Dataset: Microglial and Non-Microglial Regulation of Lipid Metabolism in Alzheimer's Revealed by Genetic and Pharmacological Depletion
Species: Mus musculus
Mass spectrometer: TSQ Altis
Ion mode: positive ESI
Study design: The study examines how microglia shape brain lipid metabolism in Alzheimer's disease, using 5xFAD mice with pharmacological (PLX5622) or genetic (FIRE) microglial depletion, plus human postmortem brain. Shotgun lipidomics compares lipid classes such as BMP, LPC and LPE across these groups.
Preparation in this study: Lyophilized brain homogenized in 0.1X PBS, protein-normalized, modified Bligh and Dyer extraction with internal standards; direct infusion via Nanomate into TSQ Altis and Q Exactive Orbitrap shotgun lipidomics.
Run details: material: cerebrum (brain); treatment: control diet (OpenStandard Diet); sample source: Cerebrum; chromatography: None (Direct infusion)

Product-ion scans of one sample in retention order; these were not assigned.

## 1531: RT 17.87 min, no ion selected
432.1862	999
488.3794	390
532.2623	313
431.3217	296
508.2083	253
433.2205	210
486.5539	209
536.3805	206
533.2084	165
470.4070	162
580.7501	155
472.3069	152
499.9209	151
444.1698	140

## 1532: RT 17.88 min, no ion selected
432.2078	999
532.1594	580
488.1798	389
508.3960	253
471.2124	234
533.2453	191
489.3939	187
470.2723	167
531.5638	167
514.0845	152
534.0025	143
433.2647	134
549.1684	127
486.2517	120

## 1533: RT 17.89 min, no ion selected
432.1586	999
488.3270	565
532.2399	486
433.1836	432
536.3968	296
470.1607	262
460.4419	226
508.1993	206
486.2404	176
431.2393	154
472.2427	152
533.2150	147
598.5833	119
499.7508	111

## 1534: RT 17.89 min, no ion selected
432.2335	999
532.4173	536
433.1822	278
508.1154	255
486.2523	176
472.1973	172
508.9547	138
465.8376	138
521.7665	129
460.4455	115
533.2911	111
408.0041	110
514.3491	92
551.5833	87

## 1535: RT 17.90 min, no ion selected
432.2184	999
532.0956	450
486.3102	403
433.3741	263
460.2490	255
533.4423	225
439.9306	219
485.3453	214
489.2353	186
488.2823	181
449.5014	175
411.4628	166
480.4180	164
442.3333	159

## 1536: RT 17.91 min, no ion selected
432.0938	999
488.2527	782
532.1955	545
508.1959	238
533.2727	194
507.1856	166
433.1852	145
486.5130	143
460.0180	131
546.4167	131
444.1965	122
434.3440	113
458.3266	106
413.6701	105

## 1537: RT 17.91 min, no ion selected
432.3055	999
532.2508	634
474.2950	302
508.3010	269
472.2331	247
453.0851	236
533.3188	221
487.4188	204
489.0514	198
470.1805	195
429.7505	187
448.1064	185
433.1516	182
460.2548	181

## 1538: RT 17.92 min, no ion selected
432.1700	999
532.1912	500
486.1387	245
472.4314	189
433.2316	187
499.0022	185
533.3411	171
444.2997	148
406.4914	128
431.3297	114
599.0007	108
448.2817	108
536.3125	93
470.2666	92

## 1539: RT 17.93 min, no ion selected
432.1022	999
532.1190	498
488.3493	252
444.3322	218
508.3844	215
475.3585	212
433.1959	211
533.2830	210
486.1598	199
470.4467	176
487.2407	174
508.9625	163
460.3315	138
458.2674	132

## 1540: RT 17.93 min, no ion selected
432.1873	999
532.2173	690
546.7515	499
508.2955	399
533.2390	342
488.3178	308
512.2507	296
460.3109	255
435.9422	222
471.3009	221
521.5019	213
506.3345	195
446.2571	194
433.2046	179

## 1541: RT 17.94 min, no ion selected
432.1508	999
508.3242	477
488.2217	425
532.2140	401
533.2736	290
444.2188	270
573.5000	246
433.1034	185
537.4003	182
486.3601	162
460.3957	158
456.0004	142
504.6690	139
470.1509	123

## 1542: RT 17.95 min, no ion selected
432.1273	999
532.2904	433
488.1907	385
433.2691	366
486.2788	255
463.0817	227
469.7257	188
533.2189	185
509.4909	175
460.2064	172
472.3691	167
579.5000	161
471.0279	161
470.3592	153
